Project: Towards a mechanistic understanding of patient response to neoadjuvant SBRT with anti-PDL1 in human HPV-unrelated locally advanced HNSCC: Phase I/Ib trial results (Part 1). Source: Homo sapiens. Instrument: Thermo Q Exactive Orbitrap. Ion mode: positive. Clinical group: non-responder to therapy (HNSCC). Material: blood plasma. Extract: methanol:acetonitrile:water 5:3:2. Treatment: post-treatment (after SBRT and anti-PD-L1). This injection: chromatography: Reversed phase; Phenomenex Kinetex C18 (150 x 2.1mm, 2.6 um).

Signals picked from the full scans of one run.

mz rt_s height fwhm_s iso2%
268.028 37 1.4e5 1 -
255.120 37 1.4e5 3 -
380.897 37 1.3e5 2 -
228.879 37 1.2e5 2 -
792.863 37 1.1e5 2 -
286.951 37 1.1e5 2 -
122.925 37 1.1e5 1 -
444.929 37 1.0e5 2 -
374.964 37 1.0e5 1 -
882.862 37 9.5e4 2 -
471.990 37 9.4e4 1 -
258.899 37 2.1e5 2 -
187.049 37 1.2e5 2 -
181.083 37 1.2e5 3 -
186.073 37 1.1e5 2 -
168.063 37 9.3e4 3 -
193.083 37 8.6e4 2 -
830.806 38 2.4e5 1 -
285.988 38 3.1e5 2 -
280.092 38 2.6e5 2 -
308.954 38 2.5e5 2 -
293.021 38 2.3e5 1 -
241.008 38 2.0e5 1 -
376.941 38 1.3e5 2 -
278.893 38 1.2e5 1 -
237.973 38 1.2e5 2 -
205.068 38 3.1e5 2 -
116.993 38 3.1e5 1 -
276.878 38 2.6e5 1 -
150.932 38 2.2e5 1 -
260.948 38 2.2e5 3 -
155.043 38 2.2e5 4 -
384.973 38 2.1e5 1 -
207.014 38 1.9e5 1 -
259.965 38 1.9e5 1 -
284.995 38 1.5e5 5 -
306.977 38 1.4e5 4 -
176.029 38 1.4e5 3 -
166.047 38 1.3e5 2 -
365.105 38 1.7e5 2 -
249.983 38 1.4e5 2 -
200.859 39 2.1e5 3 -
276.119 39 1.9e5 3 -
99.044 39 1.6e5 2 -
157.061 39 1.5e5 6 -
175.108 39 2.3e5 1 -
85.029 39 3.0e5 8 -
241.154 39 3.0e5 2 -
188.128 39 2.9e5 2 -
325.013 39 2.6e5 1 -
298.052 39 2.6e5 5 -
167.031 39 2.6e5 2 -
69.071 39 2.5e5 1 -
80.050 39 2.5e5 2 -
134.027 39 2.5e5 1 -
265.023 39 2.3e5 3 -
121.040 39 2.3e5 1 -
186.018 39 2.3e5 2 -
221.003 39 2.2e5 1 -
328.916 39 2.0e5 2 -
224.128 39 1.9e5 1 -
201.073 39 1.8e5 6 -
113.035 39 1.7e5 1 -
126.895 39 1.4e5 5 -
100.113 39 1.4e5 2 -
232.044 39 1.2e5 1 -
178.086 39 1.2e5 6 -
97.029 39 1.1e5 9 -
142.049 39 1.0e5 8 -
144.992 39 1.0e5 1 -
219.047 39 1.0e5 3 -
178.134 40 2.9e5 1 -
263.013 40 2.6e5 6 -
114.055 40 2.3e5 40 -
171.062 40 1.6e5 2 -
141.959 40 1.5e5 3 -
192.961 40 1.4e5 2 -
188.035 40 1.3e5 1 -
111.537 40 1.3e5 2 -
203.008 40 1.3e5 2 -
142.086 40 1.3e5 13 -
298.101 40 9.1e4 2 -
134.045 40 8.9e4 5 -
174.112 40 7.3e4 9 -
232.154 40 2.7e5 2 -
239.149 40 2.5e5 2 -
716.698 40 2.1e5 1 -
122.547 40 2.0e5 3 -
158.003 40 1.9e5 3 -
111.021 40 1.8e5 3 -
127.979 40 1.7e5 2 -
98.513 40 1.7e5 5 -
227.079 40 1.6e5 2 -
149.060 40 1.5e5 2 -
310.999 40 1.4e5 2 -
88.040 40 1.3e5 10 -
158.081 40 1.2e5 64 -
134.039 40 1.2e5 4 -
112.040 40 1.0e5 7 -
320.034 40 9.0e4 5 -
174.149 40 8.8e4 11 -
180.102 40 8.6e4 8 -
89.507 40 8.2e4 3 -
258.865 40 3.2e5 2 -
200.906 40 3.0e5 2 -
124.938 40 2.8e5 3 -
224.885 40 2.5e5 2 -
380.970 40 2.3e5 2 -
785.902 40 2.2e5 2 -
280.847 40 2.1e5 2 -
756.717 40 1.9e5 2 -
652.732 40 1.7e5 3 -
181.026 40 1.7e5 5 -
260.862 40 1.7e5 2 -
284.888 41 2.9e5 2 -
703.824 41 1.4e5 2 -
760.846 41 1.3e5 2 -
127.050 41 7.3e4 6 -
149.071 41 7.2e4 13 -
745.844 41 3.0e5 2 -
180.086 41 2.7e5 5 -
360.967 41 2.6e5 3 -
180.904 41 2.5e5 2 -
320.865 41 2.4e5 2 -
96.045 41 2.1e5 9 -
382.865 41 1.9e5 3 -
156.984 41 1.8e5 5 -
172.956 41 1.7e5 11 -
102.092 41 1.7e5 11 -
674.809 41 1.6e5 3 -
124.897 41 1.5e5 5 -
158.922 41 1.5e5 4 -
742.834 41 1.3e5 2 -
342.847 41 1.2e5 2 -
712.753 41 1.1e5 3 -
121.975 41 1.0e5 5 -
202.904 41 9.7e4 2 -
186.954 41 9.0e4 2 -
244.896 41 7.1e4 3 -
173.916 41 6.8e4 2 -
404.848 41 6.7e4 1 -
258.110 41 6.5e4 3 -
214.942 41 6.3e4 2 -
75.101 41 6.3e4 9 -
162.034 41 5.9e4 3 -
146.060 41 5.2e4 5 -
646.802 41 2.4e5 3 -
127.075 42 7.6e4 5 -
687.865 42 2.8e5 5 -
183.996 42 1.1e5 3 -
261.037 42 9.0e4 3 -
133.086 42 5.5e4 60 -
111.056 42 1.4e5 63 -
75.045 42 1.2e5 7 -
69.046 42 1.1e5 13 -
156.102 42 7.7e4 18 -
72.045 42 7.4e4 60 -
214.122 42 7.1e4 7 -
100.989 42 6.1e4 4 -
168.961 42 5.5e4 6 -
253.008 42 5.4e4 3 -
115.958 42 4.9e4 4 -
210.009 42 4.5e4 5 -
131.010 43 3.0e5 5 -
171.076 43 2.4e5 5 -
84.056 43 2.4e5 56 -
129.046 43 2.2e5 12 -
97.077 43 1.8e5 8 -
672.829 43 1.7e5 5 -
163.060 43 1.6e5 15 -
84.058 43 1.5e5 6 -
125.071 43 1.4e5 54 -
187.071 43 9.7e4 5 -
89.060 43 9.7e4 9 -
124.076 43 8.2e4 40 -
143.070 43 6.9e4 43 -
229.906 43 6.6e4 6 -
122.071 43 6.3e4 39 -
127.087 43 6.2e4 50 -
246.091 43 5.9e4 1 -
111.092 43 5.2e4 42 -
718.021 43 5.2e4 4 -
716.024 43 5.0e4 5 -
116.995 43 4.9e4 3 -
270.933 43 4.5e4 3 -
216.123 43 4.5e4 8 -
150.091 43 4.4e4 6 -
269.107 43 4.3e4 3 -
126.066 43 3.9e4 6 -
85.040 43 3.9e4 5 -
112.018 43 3.4e4 2 -
122.097 43 3.1e4 2 -
86.061 43 2.3e5 13 -
218.984 43 2.3e5 5 -
169.061 43 2.1e5 4 -
181.071 43 1.6e5 8 -
125.082 43 1.3e5 9 -
103.051 43 1.0e5 69 -
345.002 43 7.2e4 6 -
142.123 43 5.5e4 7 -
